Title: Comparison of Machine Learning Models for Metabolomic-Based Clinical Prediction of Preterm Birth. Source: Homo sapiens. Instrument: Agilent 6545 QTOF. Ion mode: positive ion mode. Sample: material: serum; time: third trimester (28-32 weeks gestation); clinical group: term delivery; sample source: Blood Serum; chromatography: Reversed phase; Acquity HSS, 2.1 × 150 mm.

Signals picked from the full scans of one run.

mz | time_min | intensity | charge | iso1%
230.106 | 3.73 | 9.5e2 | - | -
137.559 | 3.73 | 7.6e2 | - | -
127.041 | 3.73 | 7.2e2 | - | -
225.043 | 3.73 | 3.7e3 | 1 | 12
102.032 | 3.73 | 1.5e3 | - | -
110.536 | 3.73 | 1.5e3 | - | -
180.578 | 3.73 | 1.2e3 | - | -
365.176 | 3.73 | 8.5e2 | - | -
99.080 | 3.73 | 8.4e2 | - | -
109.516 | 3.73 | 7.3e2 | - | -
163.073 | 3.74 | 3.1e3 | 1 | 10
169.086 | 3.74 | 1.2e3 | - | -
187.096 | 3.74 | 9.8e2 | - | -
240.120 | 3.75 | 2.2e3 | - | -
249.070 | 3.75 | 9.7e2 | - | -
284.183 | 3.75 | 8.1e2 | - | -
151.081 | 3.75 | 7.2e2 | - | -
200.089 | 3.75 | 1.8e3 | - | -
273.130 | 3.75 | 1.1e3 | - | -
653.361 | 3.76 | 1.8e3 | - | -
300.133 | 3.76 | 1.2e3 | - | -
167.106 | 3.76 | 8.7e2 | - | -
159.112 | 3.77 | 4.1e3 | 1 | 9
352.221 | 3.77 | 9.6e2 | - | -
330.177 | 3.77 | 3.4e3 | 1 | 19
129.101 | 3.77 | 2.6e3 | - | -
269.136 | 3.77 | 8.1e2 | - | -
239.138 | 3.78 | 1.7e3 | 1 | 26
140.107 | 3.78 | 7.3e2 | - | -
180.099 | 3.78 | 5.7e3 | - | -
211.143 | 3.78 | 8.6e2 | - | -
264.122 | 3.78 | 7.9e2 | - | -
155.106 | 3.79 | 3.7e3 | - | -
190.084 | 3.79 | 2.4e3 | - | -
257.045 | 3.79 | 2.4e3 | - | -
359.166 | 3.79 | 1.8e3 | - | -
122.054 | 3.79 | 1.2e3 | - | -
318.177 | 3.79 | 8.5e2 | - | -
235.062 | 3.79 | 8.0e2 | - | -
343.031 | 3.80 | 1.5e3 | - | -
171.112 | 3.80 | 5.3e3 | 1 | 11
239.088 | 3.80 | 3.8e3 | 1 | 12
254.136 | 3.80 | 1.1e3 | - | -
144.102 | 3.81 | 3.9e3 | 1 | 9
267.120 | 3.81 | 2.7e3 | - | -
193.085 | 3.81 | 2.7e3 | - | -
125.107 | 3.81 | 2.2e3 | - | -
388.182 | 3.81 | 8.1e2 | - | -
556.308 | 3.81 | 1.2e3 | - | -
156.102 | 3.81 | 1.0e3 | - | -
344.156 | 3.81 | 8.9e2 | - | -
432.209 | 3.81 | 8.2e2 | - | -
315.147 | 3.82 | 1.5e3 | 3 | 45
546.295 | 3.82 | 1.5e3 | 1 | 20
464.235 | 3.82 | 1.4e3 | 2 | 39
178.083 | 3.82 | 3.6e3 | - | -
165.091 | 3.82 | 8.4e2 | - | -
271.114 | 3.83 | 4.1e3 | - | -
102.091 | 3.83 | 3.4e3 | - | -
617.313 | 3.83 | 9.6e2 | - | -
545.292 | 3.83 | 5.8e3 | - | -
295.128 | 3.83 | 2.6e3 | 1 | 16
248.127 | 3.84 | 1.3e3 | - | -
139.075 | 3.84 | 1.2e3 | - | -
97.065 | 3.84 | 1.0e3 | - | -
160.169 | 3.84 | 9.8e2 | - | -
243.083 | 3.85 | 2.7e3 | 1 | 13
290.158 | 3.85 | 1.4e3 | - | -
111.080 | 3.85 | 1.2e3 | - | -
291.131 | 3.85 | 1.1e3 | - | -
361.172 | 3.85 | 9.4e2 | - | -
181.084 | 3.85 | 5.0e3 | - | -
483.256 | 3.85 | 3.3e3 | 1 | 24
269.127 | 3.85 | 2.5e3 | - | -
245.135 | 3.85 | 1.7e3 | - | -
152.107 | 3.85 | 1.2e3 | - | -
269.098 | 3.85 | 1.2e3 | - | -
247.144 | 3.86 | 4.4e3 | 1 | 19
188.070 | 3.86 | 1.4e3 | - | -
225.073 | 3.86 | 4.8e3 | 1 | 13
505.300 | 3.86 | 2.4e3 | 1 | 24
270.130 | 3.86 | 2.1e3 | - | -
215.089 | 3.87 | 3.7e3 | 1 | 10
294.132 | 3.87 | 2.7e3 | - | -
335.164 | 3.87 | 7.5e2 | - | -
307.127 | 3.87 | 3.6e3 | 1 | 21
389.177 | 3.87 | 2.9e3 | 1 | 18
285.129 | 3.87 | 2.6e3 | 1 | 15
185.115 | 3.87 | 2.5e3 | 1 | 13
202.180 | 3.87 | 1.2e3 | - | -
168.019 | 3.87 | 1.1e3 | - | -
524.282 | 3.88 | 1.1e3 | 1 | 30
215.026 | 3.88 | 9.4e2 | - | -
433.206 | 3.88 | 8.2e2 | - | -
195.063 | 3.89 | 2.0e3 | - | -
257.135 | 3.89 | 1.3e3 | - | -
196.094 | 3.90 | 4.3e3 | - | -
138.091 | 3.90 | 2.4e3 | - | -
445.230 | 3.90 | 1.2e3 | - | -
142.976 | 3.90 | 9.1e2 | - | -
